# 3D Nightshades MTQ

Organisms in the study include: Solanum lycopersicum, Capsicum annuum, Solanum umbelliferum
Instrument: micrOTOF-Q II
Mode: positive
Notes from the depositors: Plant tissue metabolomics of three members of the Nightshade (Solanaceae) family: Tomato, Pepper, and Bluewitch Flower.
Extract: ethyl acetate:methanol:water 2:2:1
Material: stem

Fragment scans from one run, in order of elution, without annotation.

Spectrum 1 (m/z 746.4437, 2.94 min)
104.1065 628
113.0609 5419
114.0634 229
121.1011 230
127.0393 135
141.0554 740
142.0640 305
209.1225 226
277.1830 1293
278.1878 266
345.2439 2856
346.2475 892
347.2581 743
348.2629 227
363.2545 156
406.3317 1271
407.3344 390
746.4334 9999

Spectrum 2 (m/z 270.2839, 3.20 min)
91.0553 1384
95.0859 382
107.0843 704
119.0867 382
131.0842 394
133.1010 477
143.0821 549
145.0283 525
145.1001 346
157.1029 537
159.1211 1265
171.1178 573
173.1371 358
189.1609 298
211.1531 549
270.2803 9999

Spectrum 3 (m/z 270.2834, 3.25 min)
91.0576 727
93.0701 279
105.0679 1894
107.0827 269
119.0927 459
131.0887 508
133.0962 658
145.1066 1127
157.1075 468
158.1063 279
159.1165 1186
166.0935 299
171.1152 518
172.1327 329
184.1277 399
198.1473 508
213.1613 359
270.2816 9999

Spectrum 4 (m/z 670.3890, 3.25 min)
104.1068 881
113.0609 9184
114.0632 439
121.1020 385
141.0557 1228
142.0633 512
209.1201 398
277.1824 1533
345.2434 2885
346.2470 713
347.2582 1039
404.3158 402
406.3317 1622
584.3771 574
626.3907 9999
627.3920 3562
628.3917 659
670.3811 6987

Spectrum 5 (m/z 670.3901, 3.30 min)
104.1090 793
113.0595 6513
114.0624 372
141.0551 568
265.1912 426
277.1845 1452
278.1847 426
333.1242 380
345.2423 3469
346.2465 810
347.2583 518
404.3206 505
406.3336 1799
584.3734 789
626.3902 9999
627.3915 3696
628.3953 956
670.3808 8285

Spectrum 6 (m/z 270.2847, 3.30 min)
91.0513 350
93.0674 716
103.0506 316
105.0680 1621
119.0890 623
121.0951 444
131.0838 324
133.0990 350
146.1153 307
147.1195 554
153.0522 324
159.1200 1135
173.1289 495
199.1491 631
212.1542 478
213.0372 316
213.1631 392
270.2817 9999

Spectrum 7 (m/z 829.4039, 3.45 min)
120.0784 207
137.0718 740
146.0596 223
222.1622 284
225.1048 493
250.1575 9999
251.1605 1525
282.1129 271
293.1314 315
309.1229 381
310.1928 1499
311.1956 467
312.2090 473
338.1866 1522
339.1922 355
356.1967 324
723.3461 336

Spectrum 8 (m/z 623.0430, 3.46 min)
245.9415 763
267.9473 826
269.9390 1295
287.9507 1254
289.9506 1168
290.9310 968
329.9619 849
331.9571 1939
351.9613 1239
393.9710 2421
413.9766 1664
415.9749 1522
455.9910 1886
475.9951 2302
477.9898 3536
540.0040 9999
541.0071 930
558.0147 3436

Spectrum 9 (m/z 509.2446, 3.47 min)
107.0850 547
137.1492 627
203.0527 613
227.0613 640
245.0670 1186
261.1798 1319
266.1969 560
287.0346 2013
289.0515 2959
405.2163 787
423.2390 933
424.2198 600
447.2372 2707
465.2458 5346
466.2538 1000
491.2239 6533
492.2262 2040
509.2407 9999

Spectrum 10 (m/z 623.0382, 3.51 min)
267.9429 975
269.9393 1008
287.9500 972
289.9458 1426
290.9307 906
329.9653 1036
331.9562 1890
351.9631 1500
393.9701 3042
413.9754 1658
415.9718 1306
455.9883 2210
475.9940 2670
477.9904 3555
540.0048 9999
541.0060 1255
558.0141 3154
623.0312 9274

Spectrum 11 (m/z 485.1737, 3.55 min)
103.0506 282
111.0497 288
117.0355 582
145.0295 5595
146.0344 400
149.0617 983
152.0902 294
177.0565 9999
178.0590 1283
183.0857 332
241.0497 244
243.1035 382
247.0614 300
287.0865 263
305.1053 619
379.1723 288
443.2603 219
466.1938 263

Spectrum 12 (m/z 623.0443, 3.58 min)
245.9414 649
269.9380 1212
274.9359 860
289.9463 1416
290.9329 1426
311.9462 739
331.9565 1298
333.9509 709
351.9598 1291
393.9714 2443
413.9758 1059
415.9747 1274
455.9882 1921
475.9945 2226
477.9902 3548
540.0038 9999
541.0081 969
558.0148 3006

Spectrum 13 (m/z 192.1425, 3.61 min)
91.0532 4140
92.0580 510
109.0653 317
119.0493 9999
120.0548 1197
192.1387 358

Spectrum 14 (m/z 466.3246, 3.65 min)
199.1514 691
209.1338 1083
211.1492 601
213.1649 1028
225.1651 372
227.1510 1661
229.1588 390
241.1894 376
243.1759 402
295.2360 568
319.2428 3257
320.2483 854
337.2547 7533
338.2589 2049
412.2845 9999
413.2876 2820
414.2897 428
430.2961 460

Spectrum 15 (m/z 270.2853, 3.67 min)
95.0830 606
105.0702 662
107.0832 690
109.1035 676
119.0882 803
121.1003 380
131.0896 732
133.1002 1507
146.1048 774
159.1192 1225
173.1355 887
187.1374 507
201.1712 423
215.1829 479
270.2849 9999

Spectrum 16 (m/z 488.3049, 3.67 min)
97.0969 3952
110.0912 7533
117.0315 4937
145.0320 4568
147.0850 4692
159.1227 3704
163.0416 4322
177.0572 8520
178.0609 3211
201.1677 4692
249.0611 3335
399.1669 6173
413.2601 4692
443.2234 9999
470.2758 5434
485.2952 4937

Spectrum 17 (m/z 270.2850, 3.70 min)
91.0537 713
93.0674 554
95.0830 807
107.0876 310
131.0899 328
133.1019 891
145.1003 328
149.1330 657
159.1178 1107
171.1144 291
228.2707 403
270.2815 9999

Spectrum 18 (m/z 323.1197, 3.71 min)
89.0387 466
97.0297 291
117.0318 3398
118.0378 514
134.0363 951
135.0461 446
145.0288 9999
146.0385 718
149.0618 2009
163.0430 495
177.0561 2651

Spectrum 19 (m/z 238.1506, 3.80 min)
93.0539 370
108.0788 638
109.0657 817
119.0837 762
136.1123 4411
137.1029 280
148.0762 1120
150.1249 504
178.1239 9999
179.1280 739

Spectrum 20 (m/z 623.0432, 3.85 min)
269.9387 1360
274.9334 870
287.9470 1007
289.9466 1583
290.9300 794
331.9583 1700
333.9501 712
351.9646 1308
373.9677 908
393.9706 2719
413.9763 1924
415.9730 1373
455.9868 2210
475.9929 2161
477.9887 4309
540.0034 9999
541.0098 1343
558.0156 3995

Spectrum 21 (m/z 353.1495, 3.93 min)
185.0421 716
207.0598 519
261.0862 260
262.0931 3313
263.0949 955
294.0797 374
351.2171 446
353.1454 9999

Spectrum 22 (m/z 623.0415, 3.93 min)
245.9418 976
269.9408 1400
287.9477 1153
289.9452 1354
291.9382 863
311.9450 811
331.9536 1747
351.9620 1372
393.9714 3145
395.9684 857
413.9777 1527
415.9748 2201
455.9869 2018
475.9927 2864
477.9887 3917
540.0048 9999
541.0068 1241
558.0156 3319

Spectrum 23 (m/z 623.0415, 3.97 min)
125.9936 898
267.9418 913
269.9393 889
274.9360 1033
287.9475 851
289.9428 1331
331.9536 1835
349.9680 786
351.9609 1414
393.9691 1781
413.9778 1375
415.9710 1495
455.9883 1673
475.9940 2547
477.9915 3642
540.0046 9999
541.0084 1245
558.0147 3145

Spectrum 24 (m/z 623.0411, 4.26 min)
245.9380 993
269.9407 1502
287.9489 1169
289.9513 1194
331.9552 1445
333.9514 613
351.9615 956
353.9573 682
393.9722 2027
413.9765 1873
415.9731 1473
455.9872 1968
475.9944 1689
477.9886 3958
478.9770 636
540.0042 9999
541.0121 956
558.0146 3243

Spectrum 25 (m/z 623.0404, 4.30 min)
269.9420 1168
287.9546 958
289.9467 1487
290.9306 1314
311.9500 1013
331.9591 999
333.9522 995
351.9588 1058
393.9687 2675
413.9740 1452
415.9739 1362
455.9847 1974
457.9872 933
475.9949 2618
477.9883 3025
540.0042 9999
541.0027 1414
558.0160 3672

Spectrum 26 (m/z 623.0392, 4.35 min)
269.9455 980
287.9469 886
289.9487 1535
290.9298 1252
291.9387 931
331.9568 2058
333.9528 705
351.9591 1360
393.9715 3192
413.9803 1820
415.9723 1433
455.9891 1566
475.9926 2519
477.9901 3976
478.9826 809
540.0050 9999
541.0109 1175
558.0140 4650

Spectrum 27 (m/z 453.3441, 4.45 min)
105.0696 2452
107.0859 3481
119.0875 3750
121.1013 3811
133.1021 3884
145.1016 3064
159.1183 3293
173.1347 2761
187.1514 3083
189.1636 6845
201.1660 9281
202.1703 2627
213.1653 3911
215.1822 7392
219.1761 5380
267.2120 2170
407.3288 9999
408.3352 3186

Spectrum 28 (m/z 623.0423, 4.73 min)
204.9765 834
245.9415 952
267.9414 941
269.9389 1866
289.9468 2269
311.9478 1157
331.9563 1836
351.9638 1385
393.9694 2613
413.9748 1821
415.9735 1199
455.9857 1412
457.9853 770
475.9923 2945
477.9912 4155
540.0057 9999
541.0008 1415
558.0164 3514

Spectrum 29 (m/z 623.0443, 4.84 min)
269.9429 1724
274.9313 893
287.9493 1230
289.9472 1328
311.9508 1112
331.9568 1484
333.9462 889
351.9597 1003
353.9578 885
393.9697 1830
413.9796 1927
415.9743 1281
455.9881 2220
475.9898 2637
477.9879 2855
540.0038 9999
541.0093 979
558.0151 2760

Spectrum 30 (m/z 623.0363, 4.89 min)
245.9377 1123
274.9361 992
287.9531 1174
289.9427 1348
290.9326 1027
331.9584 1908
351.9596 967
353.9565 949
393.9730 2261
413.9778 1259
415.9763 1573
455.9870 1680
475.9905 1937
477.9922 3905
540.0034 9999
541.0063 1059
558.0159 3049
623.0326 7011
